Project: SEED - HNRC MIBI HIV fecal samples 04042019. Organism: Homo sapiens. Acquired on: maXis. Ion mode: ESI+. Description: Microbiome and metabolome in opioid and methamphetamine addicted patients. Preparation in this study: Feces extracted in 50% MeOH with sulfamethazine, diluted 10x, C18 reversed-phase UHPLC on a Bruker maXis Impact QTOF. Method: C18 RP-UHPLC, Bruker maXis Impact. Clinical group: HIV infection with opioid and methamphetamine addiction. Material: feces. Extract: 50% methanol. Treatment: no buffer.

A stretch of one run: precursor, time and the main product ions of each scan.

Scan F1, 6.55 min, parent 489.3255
{"mz": [121.0679,233.1978,133.0900,89.0624,165.0962,277.2271,407.2212,147.0850,451.2495,177.1189,363.1917,359.2202,234.2034,209.1238], "intensity": [999,909,771,667,468,418,350,348,318,281,196,175,159,140]}

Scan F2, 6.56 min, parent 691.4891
{"mz": [277.2248,233.1969,133.0888,89.0614,177.1169,165.0951,121.0674,147.0839,278.2284,234.2001,149.0996,259.2133,209.1227,321.2525], "intensity": [999,882,836,470,320,282,268,241,197,158,110,110,100,98]}

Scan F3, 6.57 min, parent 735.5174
{"mz": [277.2246,133.0889,233.1968,89.0613,177.1168,165.0951,121.0673,278.2283,147.0838,234.2001,259.2134,149.0994,321.2528,131.0732], "intensity": [999,922,804,463,369,258,217,217,207,147,117,112,107,103]}

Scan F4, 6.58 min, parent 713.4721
{"mz": [713.4720], "intensity": [999]}

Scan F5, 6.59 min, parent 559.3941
{"mz": [233.1924,277.2194,133.0864,121.0651,89.0598,165.0919,147.0811,234.1957,177.1143,278.2231,209.1189,149.0966,163.1129,135.0806], "intensity": [999,761,577,491,424,371,292,195,174,153,111,106,58,50]}

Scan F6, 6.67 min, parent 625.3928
{"mz": [625.3926,622.0287,623.0319,540.0036,477.9879,558.0152,475.9930], "intensity": [999,480,120,55,22,19,17]}

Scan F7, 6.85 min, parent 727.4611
{"mz": [727.4602,291.2294], "intensity": [999,6]}

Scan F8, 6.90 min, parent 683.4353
{"mz": [683.4327,133.0809], "intensity": [999,48]}

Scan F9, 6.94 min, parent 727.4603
{"mz": [727.4608,727.3032], "intensity": [999,14]}

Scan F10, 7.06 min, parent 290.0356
{"mz": [288.0374,290.0353,260.0056,262.0031,225.0415,184.0721,232.0091,261.0087], "intensity": [999,284,243,52,51,44,40,38]}

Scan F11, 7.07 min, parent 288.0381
{"mz": [288.0383,260.0069,262.0032,252.0641,261.0083,232.0106], "intensity": [999,293,118,115,50,49]}

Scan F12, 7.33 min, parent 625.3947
{"mz": [622.0282,623.0312,540.0058,558.0172,477.9883], "intensity": [999,261,115,37,35]}

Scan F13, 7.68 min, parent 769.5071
{"mz": [769.5082,767.3235], "intensity": [999,10]}

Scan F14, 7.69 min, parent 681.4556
{"mz": [681.4550,681.3503], "intensity": [999,31]}

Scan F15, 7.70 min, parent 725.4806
{"mz": [725.4819,722.5214,128.9519,133.0807], "intensity": [999,14,11,10]}

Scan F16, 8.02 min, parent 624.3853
{"mz": [622.0289,540.0044,477.9893,558.0155,624.3837], "intensity": [999,121,52,41,34]}

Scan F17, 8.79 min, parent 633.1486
{"mz": [633.1506,357.0655,356.0684,355.0669,223.0618,358.0706,299.0635,283.0487,225.0439,301.0596,300.0559,373.0963,287.0060,286.0135], "intensity": [999,134,100,72,62,48,47,47,46,44,43,38,36,34]}

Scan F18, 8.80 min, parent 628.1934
{"mz": [355.0688,223.0618,299.0589,356.0678,285.0075,281.0508,371.1010,357.0647,266.9965,225.0418,359.0273,207.0314,341.0181,73.0456], "intensity": [999,468,413,407,257,226,202,196,190,185,172,163,131,110]}

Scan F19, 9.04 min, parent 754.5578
{"mz": [754.5595,80.9470,284.8151], "intensity": [999,58,51]}

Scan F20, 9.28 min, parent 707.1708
{"mz": [707.1694,224.0648,356.0693,355.0696,705.4836,242.8495,184.8872,431.0772,357.0535,223.0607], "intensity": [999,40,32,30,29,27,25,25,25,22]}

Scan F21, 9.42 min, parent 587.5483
{"mz": [587.5491,184.8899,558.0098,584.3741,242.8549], "intensity": [999,46,21,18,17]}

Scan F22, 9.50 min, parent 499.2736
{"mz": [499.2739,184.8879,284.8092,346.7856,497.2928], "intensity": [999,108,77,38,37]}

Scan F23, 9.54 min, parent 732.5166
{"mz": [732.5183,357.2793,342.7723,184.8895,454.2966,284.8164], "intensity": [999,32,29,23,19,18]}

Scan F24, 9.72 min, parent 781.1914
{"mz": [781.1887,357.0627,355.0713,373.0958,223.0601,356.0698,268.9948,285.0071,284.8118,282.0488,371.1001,359.0312,779.5149,281.0508], "intensity": [999,70,61,45,36,35,34,32,28,27,26,23,21,20]}

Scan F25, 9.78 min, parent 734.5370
{"mz": [734.5341,454.2927,716.5265,455.2888,659.4966,184.8853,660.5042,436.2848], "intensity": [999,23,21,15,10,9,9,8]}

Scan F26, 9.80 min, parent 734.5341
{"mz": [734.5345,454.2914,732.5142,476.2674,659.5043,284.8141,455.3021,344.7775,716.5154,226.9500,455.2795,342.7737], "intensity": [999,130,41,36,32,29,21,19,17,17,16,15]}

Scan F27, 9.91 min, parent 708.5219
{"mz": [708.5189,309.2559,355.2651,430.2943,337.2540,284.8122,356.2607,227.1406,206.8938,310.2536,342.7712,319.2478,254.8225,413.2844], "intensity": [999,227,135,104,81,55,53,43,42,40,40,38,35,34]}

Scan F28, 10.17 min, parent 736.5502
{"mz": [736.5496,733.5148,158.9606,218.9220,358.7570,455.2964,454.2903], "intensity": [999,47,40,40,40,40,36]}

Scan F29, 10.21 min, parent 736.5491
{"mz": [736.5492,733.5169,454.2938,661.5158,718.5396,455.2902,662.5264,436.2793,719.5414,734.5154,216.9191], "intensity": [999,39,23,19,18,17,11,10,6,6,6]}

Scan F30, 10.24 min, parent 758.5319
{"mz": [758.5320,476.2765,226.9488,256.8162,362.9301,216.9196,254.8216], "intensity": [999,102,64,60,45,40,38]}

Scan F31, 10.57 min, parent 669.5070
{"mz": [669.5081,216.9216,256.8209,667.3964,158.9605,80.9487], "intensity": [999,74,50,44,41,40]}

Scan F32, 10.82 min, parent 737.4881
{"mz": [701.5101,702.5133,679.5367,226.9488,680.5307,703.5107,675.4858,80.9455,419.2600,737.4968,216.9204,676.5035,735.4863,420.2515], "intensity": [999,487,195,143,121,121,87,84,78,76,73,72,43,42]}

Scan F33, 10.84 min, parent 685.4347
{"mz": [685.4377,216.9201,226.9489,218.9186,80.9469,158.9605], "intensity": [999,50,35,33,23,21]}

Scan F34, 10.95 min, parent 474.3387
{"mz": [474.3396,208.0407,471.3284,90.9753,80.9456,209.0494,158.9635,472.3232,216.9190], "intensity": [999,157,47,47,40,35,34,27,25]}

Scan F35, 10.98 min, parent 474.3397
{"mz": [474.3378,208.0399,209.0477,471.3263,80.9466], "intensity": [999,107,50,49,28]}

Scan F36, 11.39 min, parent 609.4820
{"mz": [327.2242,609.4830,328.2283], "intensity": [999,440,173]}
